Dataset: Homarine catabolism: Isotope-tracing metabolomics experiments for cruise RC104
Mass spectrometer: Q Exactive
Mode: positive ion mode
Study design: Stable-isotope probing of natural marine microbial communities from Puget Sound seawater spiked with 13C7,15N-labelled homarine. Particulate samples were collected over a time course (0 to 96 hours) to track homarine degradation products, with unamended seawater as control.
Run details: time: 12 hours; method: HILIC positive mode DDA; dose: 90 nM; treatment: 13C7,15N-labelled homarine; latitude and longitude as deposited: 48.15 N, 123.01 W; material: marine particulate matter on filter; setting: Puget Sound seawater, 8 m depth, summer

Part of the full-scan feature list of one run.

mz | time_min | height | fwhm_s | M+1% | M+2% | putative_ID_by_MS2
568.2961 | 1.28 | 1.9e5 | 19 | 26 | 6 |
384.2951 | 1.38 | 5.9e4 | 28 | 22 | - |
432.2378 | 1.40 | 8.0e4 | 30 | - | - |
415.2110 | 1.40 | 4.7e4 | 28 | 30 | - |
408.2224 | 1.43 | 5.4e4 | 34 | 25 | - |
392.1910 | 1.45 | 2.1e5 | 31 | 16 | - | C17H30NO9+
514.2856 | 1.45 | 1.8e5 | 30 | 25 | - | C22H44NO12+
380.2791 | 1.45 | 7.5e4 | 24 | 25 | 17 | C22H38NO4+
364.1961 | 1.45 | 7.3e4 | 30 | 17 | - |
352.2478 | 1.48 | 8.8e4 | 21 | 22 | - | C20H34NO4+
273.1846 | 1.48 | 8.3e4 | 21 | 20 | - | C18H25O2+
275.2003 | 1.48 | 4.7e4 | 24 | - | - |
289.1795 | 1.53 | 4.6e4 | 27 | - | - |
299.2002 | 1.55 | 5.6e4 | 22 | - | - |
247.1690 | 1.55 | 5.0e4 | 18 | - | - |
263.1639 | 1.55 | 4.8e4 | 22 | - | - |
468.2435 | 1.58 | 5.4e5 | 18 | 20 | 3 | C20H38NO11+
410.2016 | 1.58 | 6.6e4 | 19 | 22 | - | C17H32NO10+
326.2322 | 1.58 | 5.1e4 | 25 | - | - |
496.2748 | 1.60 | 1.5e5 | 19 | 24 | - |
309.2268 | 1.60 | 8.1e4 | 28 | 17 | - | C15H33O6+
320.1700 | 1.63 | 1.0e6 | 28 | 15 | 1 | C14H26NO7+
266.1595 | 1.63 | 9.5e5 | 19 | 11 | - | C11H24NO6+
249.1330 | 1.63 | 5.3e5 | 18 | 10 | - | C11H21O6+
326.2533 | 1.63 | 6.1e4 | 28 | - | - | C15H36NO6+
473.1990 | 1.63 | 4.8e4 | 19 | - | - |
99.0444 | 1.65 | 4.8e5 | 24 | 4 | - | C5H7O2+
217.1069 | 1.65 | 4.3e5 | 21 | 10 | - | C10H17O5+
234.1334 | 1.65 | 1.8e5 | 24 | 11 | - |
350.2169 | 1.65 | 1.3e5 | 22 | 18 | 9 |
322.1856 | 1.65 | 1.3e5 | 22 | 16 | - |
370.2067 | 1.65 | 6.8e4 | 22 | 17 | - |
323.1696 | 1.65 | 6.5e4 | 22 | 19 | - | C14H27O8+
262.1646 | 1.65 | 4.9e4 | 25 | - | - |
287.1486 | 1.68 | 1.4e5 | 21 | 16 | - | C14H23O6+
173.0807 | 1.68 | 1.1e5 | 24 | 11 | - |
251.1850 | 1.68 | 1.0e5 | 21 | 16 | - |
294.1908 | 1.68 | 5.9e4 | 24 | - | - |
460.2757 | 1.68 | 5.7e4 | 24 | - | - | C19H42NO11+
340.1961 | 1.70 | 5.0e4 | 18 | - | - |
229.1069 | 1.70 | 4.9e4 | 22 | - | - |
91.0547 | 1.70 | 4.5e4 | 62 | - | - |
338.1805 | 1.73 | 1.9e6 | 15 | 15 | 1 |
321.1540 | 1.73 | 6.4e4 | 15 | - | - |
308.1700 | 1.75 | 6.8e4 | 16 | 15 | - | C13H26NO7+
270.1907 | 1.75 | 5.1e4 | 21 | - | - |
370.2584 | 1.75 | 4.8e4 | 27 | 22 | - |
328.1962 | 1.77 | 7.1e4 | 19 | - | - | C13H30NO8+
99.0920 | 1.77 | 6.5e4 | 25 | - | - |
156.1382 | 1.80 | 9.4e4 | 26 | 9 | - |
193.1434 | 1.80 | 7.2e4 | 22 | - | - |
210.1698 | 1.80 | 4.9e4 | 19 | - | - |
135.1015 | 1.82 | 9.5e4 | 29 | - | - |
284.1701 | 1.85 | 3.8e5 | 17 | 11 | - | C11H26NO7+
267.1435 | 1.85 | 2.1e5 | 17 | 11 | - | C11H23O7+
117.0548 | 1.87 | 7.0e4 | 21 | - | - |
344.2275 | 1.90 | 9.6e4 | 21 | 19 | 14 | C14H30O8 [M+NH4]+
187.1440 | 1.92 | 2.4e5 | 22 | 8 | - | C9H19N2O2+
172.1331 | 1.92 | 2.1e5 | 32 | - | - |
226.1799 | 1.92 | 1.6e5 | 16 | 13 | - | C13H24NO2+
109.1014 | 1.92 | 9.3e4 | 37 | - | - | C8H13+
215.1752 | 1.92 | 5.9e4 | 24 | 13 | - |
218.2113 | 1.92 | 5.5e4 | 32 | - | - |
283.1748 | 1.92 | 5.0e4 | 19 | - | - |
244.1905 | 1.95 | 1.7e5 | 16 | 15 | - | C13H26NO3+
300.2013 | 1.95 | 1.5e5 | 19 | 13 | - | C12H26O7 [M+NH4]+
289.2482 | 1.95 | 6.7e4 | 15 | - | - |
124.1121 | 1.95 | 5.8e4 | 22 | - | - |
152.1069 | 1.95 | 4.7e4 | 24 | - | - |
169.1334 | 1.95 | 4.6e4 | 21 | - | - |
167.1066 | 2.02 | 6.4e4 | 26 | - | - | C10H15O2+
239.1486 | 2.05 | 2.9e5 | 17 | 11 | - |
256.1752 | 2.05 | 1.8e5 | 17 | 10 | - |
100.0760 | 2.07 | 6.2e5 | 29 | 5 | - |
117.1024 | 2.10 | 1.8e5 | 20 | 6 | - |
302.1959 | 2.10 | 1.7e5 | 16 | 16 | - |
152.1280 | 2.10 | 8.1e4 | 20 | - | - |
453.3431 | 2.12 | 1.0e5 | 23 | 26 | - | C24H45N4O4+
133.0859 | 2.14 | 3.2e5 | 16 | 7 | - |
240.1803 | 2.14 | 2.2e5 | 16 | 11 | - |
115.0949 | 2.14 | 1.4e5 | 20 | - | - |
195.1225 | 2.17 | 1.1e7 | 16 | 9 | 1 |
212.1490 | 2.17 | 2.7e6 | 16 | 8 | 1 |
177.1120 | 2.17 | 2.0e5 | 17 | 8 | - |
89.0602 | 2.17 | 1.6e5 | 19 | - | - |
130.0863 | 2.17 | 1.6e5 | 22 | 7 | - | C6H12NO2+
160.1331 | 2.17 | 6.3e4 | 17 | - | - | C8H18NO2+
340.2591 | 2.22 | 1.2e5 | 18 | 19 | - |
352.1961 | 2.24 | 1.0e5 | 11 | 15 | - |
138.0912 | 2.24 | 8.6e4 | 25 | - | - |
300.1649 | 2.24 | 6.2e4 | 14 | 16 | - | C11H26NO8+
324.1649 | 2.24 | 4.8e4 | 16 | - | - |
289.1278 | 2.26 | 6.8e4 | 11 | 17 | - | C13H21O7+
307.1172 | 2.26 | 4.8e4 | 11 | - | - | C16H19O6+
356.1910 | 2.29 | 1.5e5 | 10 | 16 | - | C14H30NO9+
114.0915 | 2.31 | 2.2e6 | 22 | - | - |
216.1593 | 2.33 | 5.2e4 | 22 | - | - |
292.1750 | 2.36 | 1.9e5 | 6 | 12 | - |
198.1487 | 2.36 | 6.7e4 | 7 | - | - | C11H20NO2+
396.2740 | 2.36 | 5.4e4 | 13 | - | - |
202.1800 | 2.38 | 1.4e6 | 16 | 11 | - | 4-Hydroxy-1-(2-hydroxyethyl)-2,2,6,6-tetramethylpiperidine, C11H23NO2 [M+H]+
227.1751 | 2.38 | 4.8e5 | 12 | 14 | - | C12H23N2O2+
110.0603 | 2.38 | 1.3e5 | 24 | 9 | - |
229.1068 | 2.38 | 1.3e5 | 6 | 10 | - |
370.1703 | 2.38 | 6.7e4 | 6 | - | - |
264.1438 | 2.38 | 6.3e4 | 8 | - | - |
275.1122 | 2.38 | 5.2e4 | 8 | - | - |
217.1068 | 2.40 | 4.8e6 | 5 | 11 | - |
252.1439 | 2.40 | 2.8e6 | 5 | 11 | - | C10H22NO6+
280.1751 | 2.40 | 2.8e6 | 5 | 13 | - |
173.0807 | 2.40 | 1.9e6 | 5 | 10 | - |
235.1173 | 2.40 | 1.7e6 | 5 | 11 | 3 |
151.0964 | 2.40 | 8.6e5 | 8 | 6 | 2 |
168.1229 | 2.40 | 6.5e5 | 8 | 7 | - |
239.1387 | 2.40 | 5.5e5 | 6 | 13 | - | C12H19N2O3+
155.0701 | 2.40 | 3.7e5 | 5 | - | - |
111.0443 | 2.40 | 2.7e5 | 5 | - | - |
298.1493 | 2.40 | 2.1e5 | 3 | - | - |
312.1649 | 2.40 | 1.8e5 | 5 | - | - |
203.1389 | 2.40 | 1.1e5 | 6 | - | - |
199.0964 | 2.40 | 8.0e4 | 5 | - | - |
211.1439 | 2.40 | 7.7e4 | 6 | - | - |
426.1964 | 2.40 | 7.1e4 | 6 | - | - |
95.0859 | 2.40 | 6.8e4 | 46 | - | - |
358.2066 | 2.40 | 6.2e4 | 5 | - | - |
204.1229 | 2.40 | 6.2e4 | 5 | - | - |
281.1227 | 2.40 | 6.1e4 | 3 | - | - |
203.0661 | 2.40 | 6.0e4 | 3 | - | - |
485.3331 | 2.40 | 5.6e4 | 5 | - | - |
308.2063 | 2.40 | 5.4e4 | 5 | - | - |
169.0858 | 2.40 | 5.4e4 | 6 | - | - |
436.2691 | 2.40 | 5.3e4 | 3 | - | - |
223.0398 | 2.40 | 5.3e4 | 3 | - | - |
232.1541 | 2.40 | 5.2e4 | 5 | - | - |
245.1381 | 2.40 | 5.0e4 | 5 | - | - |
273.0732 | 2.40 | 4.9e4 | 3 | - | - |
284.1700 | 2.41 | 2.3e6 | 5 | 11 | - | C11H26NO7+
267.1435 | 2.41 | 8.1e5 | 5 | 13 | - | C11H23O7+
257.0992 | 2.41 | 4.9e5 | 6 | 11 | - |
249.1330 | 2.41 | 3.0e5 | 5 | - | - | C11H21O6+
99.0444 | 2.41 | 1.7e5 | 5 | - | - |
174.1123 | 2.41 | 1.3e5 | 8 | - | - | C8H16NO3+
312.2013 | 2.41 | 7.4e4 | 5 | - | - |
372.2489 | 2.41 | 6.0e4 | 6 | - | - |
231.1701 | 2.41 | 5.7e4 | 6 | - | - |
156.1018 | 2.41 | 5.5e4 | 16 | - | - |
314.1806 | 2.41 | 5.2e4 | 5 | - | - |
246.1333 | 2.41 | 4.5e4 | 6 | - | - |
132.1019 | 2.44 | 2.3e5 | 21 | 7 | - | C6H14NO2+
206.1386 | 2.44 | 5.3e4 | 8 | - | - |
257.1129 | 2.51 | 2.2e5 | 26 | 13 | - | C11H17N2O5+
188.1280 | 2.53 | 5.3e4 | 16 | - | - |
128.9535 | 2.56 | 1.4e5 | 159 | - | - |
260.1126 | 2.68 | 2.2e5 | 32 | 13 | - | C11H18NO6+
96.0448 | 2.75 | 3.7e5 | 28 | 6 | - |
123.0553 | 2.87 | 2.4e5 | 29 | 6 | - |
97.0400 | 3.00 | 7.4e4 | 32 | - | - |
118.0864 | 3.02 | 7.5e4 | 46 | - | - |
87.0558 | 3.34 | 5.4e4 | 25 | - | - |
124.0402 | 3.54 | 8.9e4 | 6 | - | - |
170.1174 | 3.73 | 7.3e4 | 35 | 11 | - |
252.1088 | 3.76 | 6.9e4 | 35 | 12 | - | Deoxyadenosine, C10H13N5O3 [M+H]+
150.1124 | 3.78 | 3.1e5 | 44 | 7 | - |
121.0397 | 3.83 | 3.1e5 | 28 | 7 | - |
139.0501 | 3.83 | 2.7e5 | 28 | 7 | - | C6H7N2O2+
116.0708 | 3.88 | 1.3e5 | 25 | 6 | - |
124.0394 | 4.10 | 4.6e5 | 28 | 6 | - |
214.0644 | 4.33 | 2.0e5 | 34 | 9 | - |
209.1022 | 4.53 | 7.1e4 | 39 | - | - | C9H13N4O2+
154.0531 | 4.53 | 6.7e4 | 27 | - | - |
115.0868 | 4.63 | 4.8e4 | 30 | - | - |
141.1133 | 4.65 | 6.4e4 | 10 | - | - |
268.1037 | 4.92 | 6.6e5 | 38 | - | - |
269.1008 | 4.92 | 4.9e4 | 37 | - | - |
141.1133 | 4.99 | 1.9e5 | 31 | 7 | - | Methenamine, C6H12N4 [M+H]+
269.1071 | 5.07 | 8.6e4 | 40 | - | - |
139.0591 | 5.19 | 5.6e4 | 22 | - | - |
139.0654 | 5.21 | 4.9e4 | 25 | - | - |
136.0617 | 5.24 | 3.0e6 | 29 | 8 | 4 | C5H6N5+
137.0587 | 5.24 | 2.4e5 | 28 | - | - |
182.0811 | 5.26 | 2.0e5 | 31 | 10 | - | C9H12NO3+
107.9671 | 5.26 | 1.4e5 | 73 | - | - |
114.0664 | 5.55 | 6.4e4 | 29 | - | - |
100.0760 | 5.81 | 1.1e5 | 14 | - | - |
154.0531 | 5.86 | 2.3e5 | 26 | 6 | - |
199.1109 | 5.86 | 5.1e4 | 12 | - | - |
154.0442 | 5.90 | 5.1e4 | 53 | - | - |
139.0519 | 5.93 | 6.4e4 | 12 | - | - |
143.0654 | 5.97 | 5.7e5 | 12 | - | - |
301.9864 | 6.03 | 4.7e4 | 6 | - | - |
196.1079 | 6.06 | 2.0e5 | 21 | 8 | - |
64.0165 | 6.06 | 1.0e5 | 41 | - | - |
123.0999 | 6.06 | 1.0e5 | 286 | - | - |
190.1015 | 6.06 | 5.1e4 | 37 | - | - |
100.0856 | 6.06 | 4.8e4 | 12 | - | - |
168.0572 | 6.06 | 4.8e4 | 17 | - | - |
105.0426 | 6.06 | 4.7e4 | 38 | - | - |
60.0644 | 6.06 | 4.6e4 | 41 | - | - |
139.0520 | 6.08 | 1.2e5 | 20 | - | - |
100.0760 | 6.08 | 1.1e5 | 15 | - | - |
147.0760 | 6.08 | 4.7e4 | 23 | - | - |
142.0620 | 6.10 | 3.0e5 | 25 | - | - |
203.1251 | 6.10 | 7.5e4 | 20 | - | - |
94.0655 | 6.12 | 2.5e5 | 29 | 10 | - |
163.1327 | 6.12 | 1.7e5 | 124 | - | - |
94.0455 | 6.12 | 1.5e5 | 43 | - | - |
174.0218 | 6.12 | 1.4e5 | 25 | - | - |
146.0752 | 6.14 | 4.3e7 | 26 | 0 | - |
138.0548 | 6.14 | 3.1e7 | 27 | 8 | - |
145.0721 | 6.14 | 1.1e7 | 26 | - | - |
145.0781 | 6.14 | 6.5e6 | 26 | - | - |
144.0687 | 6.14 | 2.7e6 | 26 | - | - |
144.0750 | 6.14 | 1.7e6 | 26 | - | - |
143.0654 | 6.14 | 9.2e5 | 21 | - | - |
101.0826 | 6.14 | 3.1e5 | 25 | - | - |
143.0717 | 6.14 | 2.7e5 | 25 | - | - |
141.0735 | 6.14 | 5.2e4 | 23 | - | - |
204.1284 | 6.16 | 2.8e5 | 25 | - | - |
125.0742 | 6.16 | 8.7e4 | 22 | - | - |
100.0793 | 6.16 | 8.0e4 | 25 | - | - |
203.1313 | 6.16 | 5.5e4 | 22 | - | - |
119.0605 | 6.16 | 5.1e4 | 25 | - | - |
148.0795 | 6.21 | 1.8e5 | 25 | - | - |
141.0586 | 6.21 | 8.5e4 | 23 | - | - |
145.6195 | 6.21 | 6.5e4 | 17 | - | - |
146.5333 | 6.21 | 5.5e4 | 7 | - | - |
142.0683 | 6.21 | 4.9e4 | 29 | - | - |
61.0403 | 6.23 | 8.2e4 | 9 | - | - |
95.0244 | 6.23 | 6.1e4 | 458 | - | - |
194.0844 | 6.29 | 1.0e5 | 24 | - | - |
90.0918 | 6.34 | 2.2e5 | 20 | - | - |
100.0760 | 6.34 | 1.1e5 | 13 | - | - |
61.0404 | 6.40 | 1.9e5 | 18 | - | - |
120.0809 | 6.45 | 3.0e5 | 32 | - | - |
166.0861 | 6.47 | 4.8e5 | 33 | 10 | 2 | C9H12NO2+
174.1364 | 6.55 | 8.2e4 | 28 | - | - |
124.0412 | 6.69 | 4.6e4 | 22 | - | - |
118.1228 | 6.76 | 1.7e5 | 20 | 7 | - |
188.0916 | 6.85 | 9.7e4 | 23 | 10 | - |
155.0814 | 6.90 | 7.2e4 | 20 | - | - | C7H11N2O2+
225.2071 | 6.95 | 4.6e4 | 178 | - | - | C12H25N4+
182.1037 | 6.97 | 8.2e4 | 22 | 10 | - |
137.0457 | 7.00 | 8.3e5 | 25 | 6 | 1 |
159.0277 | 7.02 | 4.8e4 | 23 | 10 | - |
99.0557 | 7.07 | 1.3e5 | 20 | 4 | - |
139.0726 | 7.10 | 6.4e4 | 20 | - | - |
113.1075 | 7.17 | 4.9e5 | 24 | - | - | C6H13N2+
144.9821 | 7.22 | 2.6e5 | 128 | - | - |
168.1494 | 7.22 | 9.4e4 | 21 | 12 | - |
144.1018 | 7.24 | 9.7e5 | 20 | 7 | - | C7H14NO2+
212.1392 | 7.24 | 3.4e5 | 23 | 10 | - |
128.9535 | 7.26 | 1.5e5 | 77 | - | - |
132.1019 | 7.29 | 7.8e5 | 27 | 7 | - | C6H14NO2+
285.1441 | 7.36 | 4.9e6 | 26 | 14 | 1 | C13H21N2O5+
127.0727 | 7.36 | 2.4e6 | 21 | 3 | - |
184.0637 | 7.36 | 1.4e5 | 21 | 5 | - | C5H14NO4S+
76.0763 | 7.38 | 3.7e6 | 18 | 4 | - |
283.1285 | 7.38 | 6.0e4 | 23 | 15 | - |
118.0653 | 7.43 | 5.1e5 | 13 | - | - |
157.0971 | 7.47 | 4.0e5 | 20 | 6 | - |
112.0508 | 7.50 | 3.0e5 | 37 | 5 | - | C4H6N3O+
118.0654 | 7.60 | 4.4e5 | 8 | - | - |
160.0967 | 7.60 | 5.5e4 | 21 | - | - |
152.0705 | 7.62 | 2.2e5 | 18 | 8 | - |
119.0833 | 7.69 | 1.3e5 | 10 | - | - |
186.9439 | 7.69 | 4.7e4 | 103 | 13 | 22 |
179.0046 | 7.71 | 5.2e4 | 19 | - | - |
146.0753 | 7.74 | 8.4e5 | 5 | - | - |
138.0548 | 7.74 | 6.1e5 | 5 | - | - |
145.0720 | 7.74 | 2.3e5 | 5 | - | - |
120.0929 | 7.74 | 7.7e4 | 8 | - | - |
118.0620 | 7.74 | 4.7e4 | 4 | - | - |
87.0922 | 7.76 | 8.8e4 | 241 | - | - |
123.0998 | 7.76 | 6.3e4 | 15 | - | - |
64.0165 | 7.78 | 8.9e4 | 39 | - | - |
167.1542 | 7.78 | 5.3e4 | 230 | - | - |
118.1096 | 7.80 | 8.1e4 | 12 | - | - |
118.0655 | 7.82 | 3.7e5 | 9 | - | - |
194.0845 | 7.82 | 1.4e5 | 188 | - | - |
170.9697 | 7.82 | 5.0e4 | 14 | - | - |
118.0622 | 7.84 | 1.0e5 | 9 | - | - |
174.1124 | 7.84 | 5.0e4 | 21 | - | - |
117.7551 | 7.86 | 1.5e5 | 17 | - | - |
118.4188 | 7.86 | 1.4e5 | 12 | - | - |
119.0833 | 7.88 | 4.1e5 | 17 | 7 | - |
62.0608 | 7.88 | 2.8e5 | 117 | - | - |
204.1229 | 7.88 | 2.7e5 | 22 | 12 | - | C9H18NO4+
86.0969 | 7.88 | 8.7e4 | 41 | - | - |
94.5459 | 7.88 | 6.1e4 | 18 | - | - |
118.0863 | 7.90 | 1.1e8 | 19 | 6 | - |
176.1392 | 7.90 | 3.5e5 | 17 | 9 | - | C7H18N3O2+
141.0657 | 7.90 | 2.9e5 | 19 | 9 | - |
124.1002 | 7.95 | 7.5e4 | 19 | - | - |
117.9667 | 7.95 | 5.2e4 | 12 | - | - |
242.1496 | 7.97 | 1.2e5 | 20 | - | - |
150.0582 | 8.00 | 1.8e5 | 20 | - | - | Methionine, C5H11NO2S [M+H]+
183.0763 | 8.00 | 6.8e4 | 18 | - | - |
123.0998 | 8.01 | 6.6e4 | 9 | - | - |
124.0411 | 8.06 | 2.5e5 | 12 | - | - |
190.1073 | 8.06 | 2.1e5 | 160 | 12 | - | C8H16NO4+
100.0760 | 8.06 | 1.2e5 | 743 | - | - |
198.0760 | 8.10 | 1.1e6 | 17 | 9 | 1 |
120.9723 | 8.18 | 5.9e4 | 92 | - | - |
123.0998 | 8.20 | 5.9e4 | 269 | - | - |
118.0947 | 8.20 | 5.4e4 | 6 | - | - |
137.0457 | 8.22 | 1.0e5 | 19 | - | - |
218.1385 | 8.25 | 1.2e5 | 20 | 14 | - | C10H20NO4+
160.0967 | 8.29 | 1.3e5 | 17 | 9 | - |
160.1080 | 8.29 | 8.2e4 | 17 | 11 | - |
138.0548 | 8.41 | 1.3e7 | 18 | 8 | - |
82.0143 | 8.46 | 7.3e4 | 45 | - | - |
347.1446 | 8.48 | 1.3e6 | 20 | 14 | 2 | C14H23N2O8+
197.0083 | 8.50 | 5.7e4 | 40 | - | - |
181.0307 | 8.53 | 1.4e5 | 45 | - | - |
301.1391 | 8.53 | 1.4e5 | 19 | 13 | - | C13H21N2O6+
122.0064 | 8.53 | 1.3e5 | 71 | - | - |
175.1077 | 8.61 | 2.2e5 | 22 | 10 | 8 | C7H15N2O3+
139.0501 | 8.61 | 1.9e5 | 73 | 9 | - |
176.1047 | 8.61 | 1.2e5 | 21 | 12 | - |
112.0508 | 8.61 | 8.7e4 | 18 | - | - |
181.1214 | 8.64 | 3.9e5 | 20 | 2 | - |
180.1243 | 8.64 | 3.4e5 | 22 | 3 | 3 |
163.0978 | 8.64 | 1.5e5 | 23 | - | - |
158.0811 | 8.64 | 9.1e4 | 25 | 15 | 9 |
180.1181 | 8.64 | 6.0e4 | 23 | - | - |
179.1210 | 8.64 | 5.4e4 | 26 | - | - |
143.0814 | 8.66 | 4.9e6 | 16 | 7 | - |
178.1072 | 8.66 | 3.1e6 | 20 | 7 | 1 | C7H16NO4+
97.0764 | 8.66 | 2.7e5 | 16 | 7 | - |
128.0707 | 8.68 | 8.3e4 | 20 | - | - | C6H10NO2+
148.0967 | 8.73 | 8.0e5 | 28 | 6 | - | C6H14NO3+
146.0754 | 8.73 | 1.1e5 | 5 | - | - |
221.0840 | 8.75 | 6.4e4 | 18 | 15 | - |
162.1124 | 8.77 | 1.2e6 | 20 | 8 | 1 | C7H16NO3+
225.9823 | 8.80 | 2.0e5 | 52 | 13 | 105 |
105.0743 | 8.80 | 4.8e4 | 109 | - | - |
283.9063 | 8.82 | 4.8e4 | 47 | - | - |
158.1539 | 8.84 | 2.6e5 | 34 | - | - |
152.0566 | 8.89 | 1.7e6 | 19 | 6 | - | C5H6N5O+
236.1490 | 8.89 | 1.3e6 | 18 | 10 | 1 |
146.1175 | 8.89 | 2.7e5 | 18 | 8 | - |
168.0688 | 8.89 | 1.3e5 | 18 | - | - |
121.0319 | 8.95 | 4.1e6 | 17 | 4 | 4 | C4H9O2S+
165.0579 | 8.98 | 1.1e5 | 18 | - | - |
189.1233 | 9.00 | 2.5e5 | 17 | 9 | - | C8H17N2O3+
130.0499 | 9.00 | 5.4e4 | 22 | - | - |
180.1018 | 9.02 | 3.4e5 | 18 | 10 | - |
129.1023 | 9.02 | 1.2e5 | 17 | 6 | - | C6H13N2O+
82.0143 | 9.02 | 8.4e4 | 19 | - | - |
160.0968 | 9.05 | 4.0e5 | 18 | 7 | - |
259.1473 | 9.07 | 1.4e5 | 50 | 13 | - |
166.0861 | 9.07 | 5.5e4 | 20 | 17 | - |
100.0247 | 9.19 | 6.9e4 | 63 | - | - |
186.9537 | 9.19 | 5.0e4 | 50 | 16 | 12 |
313.0000 | 9.23 | 4.6e4 | 44 | - | - |
142.0516 | 9.26 | 1.1e5 | 101 | - | - |
141.0508 | 9.30 | 8.8e5 | 101 | 4 | 1 |
166.0643 | 9.30 | 3.6e5 | 78 | - | - |
146.0811 | 9.30 | 1.7e5 | 17 | 6 | - | C6H12NO3+
161.0920 | 9.35 | 5.6e4 | 27 | - | - |
155.0814 | 9.37 | 3.0e6 | 17 | 7 | - | C7H11N2O2+
143.0484 | 9.40 | 1.2e5 | 98 | - | - |
82.0143 | 9.40 | 1.1e5 | 23 | - | - |
82.0143 | 9.47 | 1.1e5 | 7 | - | - |
146.1175 | 9.49 | 2.4e5 | 17 | 8 | - | C7H16NO2+
158.1175 | 9.51 | 8.3e4 | 20 | 9 | - |
116.0708 | 9.54 | 6.0e6 | 17 | 0 | - |
106.0866 | 9.54 | 6.0e5 | 21 | 5 | - | C4H11NO2 [M+H]+
117.0741 | 9.54 | 3.2e5 | 17 | 3 | - |
70.0658 | 9.56 | 4.2e5 | 17 | - | - |
122.0846 | 9.56 | 1.3e5 | 15 | - | - |
198.0889 | 9.66 | 7.1e4 | 18 | - | - |
144.1018 | 9.72 | 1.2e6 | 17 | 7 | - |
152.0705 | 9.72 | 1.0e5 | 18 | 10 | - |
218.1133 | 9.72 | 9.4e4 | 52 | - | - |
246.0970 | 9.80 | 8.1e4 | 43 | - | - | C10H16NO6+
134.0811 | 9.82 | 4.8e5 | 34 | 5 | - |
142.0862 | 9.84 | 1.1e5 | 17 | 8 | - |
155.0103 | 9.91 | 4.8e4 | 48 | - | - |
132.1018 | 9.93 | 2.4e7 | 16 | 7 | - |
143.0814 | 9.93 | 1.0e6 | 17 | 7 | - |
166.0861 | 9.93 | 3.2e5 | 15 | 10 | - |
145.0607 | 9.93 | 2.3e5 | 43 | 6 | - |
133.0988 | 9.93 | 8.5e4 | 13 | - | - |
82.0143 | 9.93 | 7.4e4 | 47 | - | - |
160.0967 | 10.00 | 2.5e5 | 20 | 10 | - | C7H14NO3+
72.0814 | 10.00 | 2.0e5 | 206 | - | - |
757.0162 | 10.02 | 5.3e4 | 33 | - | - |
135.4540 | 10.04 | 5.9e4 | 6 | - | - |
148.0425 | 10.06 | 8.5e4 | 16 | - | - |
759.0132 | 10.06 | 6.3e4 | 36 | - | - |
182.0811 | 10.09 | 8.9e4 | 33 | - | - |
120.0239 | 10.13 | 4.9e4 | 9 | - | - |
135.4542 | 10.15 | 1.8e5 | 18 | - | - |
135.1300 | 10.15 | 6.8e4 | 19 | - | - |
718.0212 | 10.15 | 4.8e4 | 46 | - | - |
134.6421 | 10.17 | 1.7e5 | 6 | - | - |
135.4533 | 10.17 | 1.5e5 | 6 | - | - |
73.0290 | 10.17 | 5.8e4 | 15 | - | - |
135.0473 | 10.19 | 1.3e8 | 16 | 6 | 5 |
